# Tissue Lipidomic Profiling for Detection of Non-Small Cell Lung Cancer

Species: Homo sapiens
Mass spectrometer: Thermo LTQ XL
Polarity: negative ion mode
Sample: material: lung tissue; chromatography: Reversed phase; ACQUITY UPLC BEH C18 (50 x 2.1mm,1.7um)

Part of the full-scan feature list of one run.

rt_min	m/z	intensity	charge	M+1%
3.03	923.506	6.8e4	-	-
3.03	179.035	6.4e4	-	-
3.07	156.056	2.3e5	-	-
3.07	147.055	1.1e5	-	-
3.07	180.972	7.8e4	-	-
3.07	197.962	7.1e4	-	-
3.09	248.960	5.9e5	-	-
3.09	915.599	3.4e5	1	55
3.09	961.607	2.4e5	1	56
3.09	181.051	2.2e5	-	-
3.09	170.071	9.6e4	-	-
3.09	882.552	7.7e4	-	-
3.09	918.542	7.1e4	-	-
3.11	410.274	4.5e5	1	34
3.11	239.237	3.8e5	-	-
3.11	162.981	9.7e4	-	-
3.11	225.041	7.4e4	-	-
3.11	150.019	7.2e4	-	-
3.13	433.316	2.2e5	-	-
3.13	878.578	1.8e5	-	-
3.13	196.051	1.1e5	-	-
3.13	162.066	1.0e5	-	-
3.13	714.336	9.4e4	-	-
3.13	186.113	7.6e4	-	-
3.13	180.056	6.2e4	-	-
3.13	190.061	6.2e4	-	-
3.14	638.420	4.8e5	1	45
3.14	673.309	3.6e5	1	49
3.14	648.387	2.4e5	1	44
3.14	728.488	1.8e5	1	41
3.14	685.406	1.7e5	-	-
3.14	978.595	1.7e5	1	68
3.14	951.577	1.1e5	-	-
3.14	753.491	1.1e5	-	-
3.14	193.051	9.8e4	-	-
3.14	159.055	9.3e4	-	-
3.14	220.062	9.3e4	-	-
3.14	110.023	9.0e4	-	-
3.14	236.057	8.2e4	-	-
3.14	211.026	8.2e4	-	-
3.14	201.077	7.6e4	-	-
3.14	198.078	6.4e4	-	-
3.16	231.931	3.6e5	-	-
3.16	108.019	3.1e5	-	-
3.16	168.835	2.7e5	-	-
3.16	172.829	2.2e5	-	-
3.16	187.941	2.0e5	-	-
3.16	461.145	2.0e5	-	-
3.16	390.302	1.8e5	-	-
3.16	383.190	1.8e5	-	-
3.16	699.325	1.6e5	-	-
3.16	626.349	1.6e5	-	-
3.16	165.018	1.6e5	-	-
3.16	150.030	1.5e5	-	-
3.16	458.145	1.5e5	-	-
3.16	805.524	1.4e5	-	-
3.16	358.275	1.4e5	-	-
3.16	174.860	1.4e5	-	-
3.16	211.062	1.3e5	-	-
3.16	545.397	1.3e5	-	-
3.16	436.289	1.2e5	-	-
3.16	135.970	1.2e5	-	-
3.16	374.306	1.2e5	-	-
3.16	136.998	1.2e5	-	-
3.16	455.319	1.2e5	-	-
3.16	178.858	1.1e5	-	-
3.16	275.069	1.1e5	-	-
3.16	191.057	1.1e5	-	-
3.16	212.046	1.0e5	-	-
3.16	168.056	9.7e4	-	-
3.16	455.146	8.7e4	-	-
3.16	199.025	8.7e4	-	-
3.16	349.295	8.5e4	-	-
3.16	204.956	8.4e4	-	-
3.16	187.050	8.0e4	-	-
3.16	325.095	7.8e4	-	-
3.16	213.077	7.5e4	-	-
3.18	173.008	9.2e5	-	-
3.18	509.331	9.2e5	1	27
3.18	278.093	8.3e5	-	-
3.18	133.013	7.2e5	-	-
3.18	265.148	6.7e5	1	13
3.18	115.919	6.1e5	-	-
3.18	139.006	5.8e5	-	-
3.18	325.184	5.7e5	1	21
3.18	146.035	5.6e5	-	-
3.18	170.832	5.5e5	-	-
3.18	340.130	4.5e5	-	-
3.18	301.085	4.4e5	-	-
3.18	607.390	4.0e5	-	-
3.18	986.589	3.9e5	1	53
3.18	129.018	3.8e5	-	-
3.18	778.503	3.3e5	1	56
3.18	531.174	3.2e5	-	-
3.18	839.488	3.2e5	1	49
3.18	649.419	3.1e5	1	35
3.18	265.074	3.0e5	-	-
3.18	311.169	2.9e5	-	-
3.18	207.067	2.8e5	-	-
3.18	160.051	2.7e5	-	-
3.18	283.264	2.7e5	-	-
3.18	835.514	2.6e5	-	-
3.18	479.320	2.4e5	-	-
3.18	235.063	2.3e5	-	-
3.18	308.984	2.3e5	-	-
3.18	309.174	1.9e5	-	-
3.18	566.345	1.7e5	-	-
3.18	739.456	1.7e5	1	39
3.18	460.347	1.7e5	-	-
3.18	311.116	1.7e5	-	-
3.18	485.339	1.5e5	-	-
3.18	136.862	1.5e5	-	-
3.18	212.849	1.4e5	-	-
3.18	177.859	1.4e5	-	-
3.18	421.227	1.4e5	-	-
3.18	195.067	1.3e5	-	-
3.18	289.055	1.3e5	-	-
3.18	460.146	1.3e5	-	-
3.18	300.089	1.3e5	-	-
3.18	225.078	1.3e5	-	-
3.18	837.527	1.2e5	-	-
3.18	761.499	1.2e5	-	-
3.18	459.145	1.1e5	-	-
3.18	337.206	1.1e5	-	-
3.18	292.055	1.1e5	-	-
3.18	146.965	1.0e5	-	-
3.18	113.023	1.0e5	-	-
3.18	353.201	1.0e5	-	-
3.18	124.003	1.0e5	-	-
3.18	295.084	1.0e5	-	-
3.18	189.030	1.0e5	-	-
3.18	632.393	9.9e4	-	-
3.18	763.512	9.8e4	-	-
3.18	795.502	9.4e4	-	-
3.18	785.498	9.3e4	-	-
3.18	530.178	9.1e4	-	-
3.18	757.523	9.1e4	-	-
3.18	116.034	8.8e4	-	-
3.18	210.030	8.8e4	-	-
3.18	274.074	8.7e4	-	-
3.18	206.046	8.7e4	-	-
3.18	176.858	8.5e4	-	-
3.18	293.069	8.0e4	-	-
3.18	273.061	7.9e4	-	-
3.18	238.073	6.8e4	-	-
3.20	339.200	6.6e5	1	18
3.20	122.035	4.4e5	-	-
3.20	814.524	3.9e5	1	51
3.20	505.333	2.9e5	-	-
3.20	248.082	2.5e5	-	-
3.20	884.504	2.5e5	1	49
3.20	189.057	2.4e5	-	-
3.20	622.372	2.3e5	1	29
3.20	765.472	2.3e5	1	46
3.20	811.517	1.9e5	-	-
3.20	465.340	1.9e5	-	-
3.20	179.082	1.9e5	-	-
3.20	422.328	1.8e5	-	-
3.20	1002.583	1.7e5	1	64
3.20	522.322	1.7e5	-	-
3.20	187.041	1.6e5	-	-
3.20	189.041	1.6e5	-	-
3.20	266.088	1.4e5	-	-
3.20	553.342	1.4e5	-	-
3.20	473.283	1.3e5	-	-
3.20	806.531	1.3e5	-	-
3.20	1028.600	1.3e5	1	89
3.20	470.127	1.3e5	-	-
3.20	213.041	1.2e5	-	-
3.20	153.029	1.1e5	-	-
3.20	228.798	1.1e5	-	-
3.20	116.927	1.0e5	-	-
3.20	179.045	8.6e4	-	-
3.20	216.041	6.9e4	-	-
3.20	310.132	6.9e4	-	-
3.22	495.353	3.8e5	1	33
3.22	580.361	3.5e5	-	-
3.22	185.046	2.9e5	-	-
3.22	787.516	2.3e5	1	75
3.22	416.317	2.3e5	-	-
3.22	622.408	2.2e5	1	53
3.22	1010.589	1.5e5	1	72
3.22	115.002	1.5e5	-	-
3.22	175.061	1.4e5	-	-
3.22	369.121	1.3e5	-	-
3.22	271.074	1.3e5	-	-
3.22	163.014	1.2e5	-	-
3.22	362.307	1.2e5	-	-
3.22	804.518	1.2e5	-	-
3.22	879.581	1.2e5	-	-
3.22	666.061	1.1e5	-	-
3.22	100.932	1.1e5	-	-
3.22	495.315	8.6e4	-	-
3.22	203.057	7.9e4	-	-
3.22	205.051	7.4e4	-	-
3.22	179.859	7.2e4	-	-
3.22	902.539	6.6e4	-	-
3.26	158.974	7.4e5	-	-
3.26	796.514	6.0e5	1	56
3.26	490.357	4.1e5	1	25
